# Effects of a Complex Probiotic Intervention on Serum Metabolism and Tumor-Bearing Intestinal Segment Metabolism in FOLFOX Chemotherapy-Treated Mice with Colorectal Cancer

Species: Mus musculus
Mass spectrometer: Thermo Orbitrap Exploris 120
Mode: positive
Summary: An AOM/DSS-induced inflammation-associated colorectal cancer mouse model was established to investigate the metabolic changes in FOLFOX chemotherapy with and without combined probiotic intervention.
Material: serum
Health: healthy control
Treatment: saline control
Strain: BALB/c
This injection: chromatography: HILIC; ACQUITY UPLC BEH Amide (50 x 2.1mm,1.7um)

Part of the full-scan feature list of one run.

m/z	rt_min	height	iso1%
928.073	1.26	1.4e5	-
813.083	1.26	1.4e5	-
622.408	1.26	1.4e5	-
980.579	1.26	1.1e5	-
550.562	1.26	8.8e4	-
1115.584	1.28	5.7e5	-
136.048	1.28	3.6e5	-
1110.592	1.28	3.2e5	-
1086.751	1.28	2.0e5	-
392.051	1.28	1.9e5	-
421.549	1.28	1.6e5	-
1069.749	1.28	1.5e5	-
474.552	1.28	1.4e5	-
363.553	1.28	1.2e5	-
979.580	1.28	1.1e5	-
97.009	1.28	8.7e4	-
999.080	1.29	2.2e5	-
1039.074	1.29	2.1e5	-
1087.418	1.29	2.0e5	-
456.405	1.29	1.6e5	-
908.743	1.29	1.5e5	-
371.167	1.29	1.4e5	-
820.405	1.29	1.4e5	-
188.082	1.29	1.1e5	-
221.092	1.29	1.0e5	-
258.108	1.30	4.5e5	-
1068.419	1.30	1.4e5	-
1085.418	1.30	1.4e5	-
1119.577	1.30	1.3e5	-
133.121	1.30	1.0e5	-
101.071	1.30	9.8e4	-
213.077	1.30	8.8e4	-
111.092	1.30	8.7e4	-
112.050	1.31	6.8e5	-
1035.079	1.31	5.1e5	-
686.201	1.31	2.0e5	51
1069.082	1.31	1.6e5	-
980.745	1.31	1.5e5	-
259.092	1.31	1.5e5	-
998.414	1.32	1.8e5	-
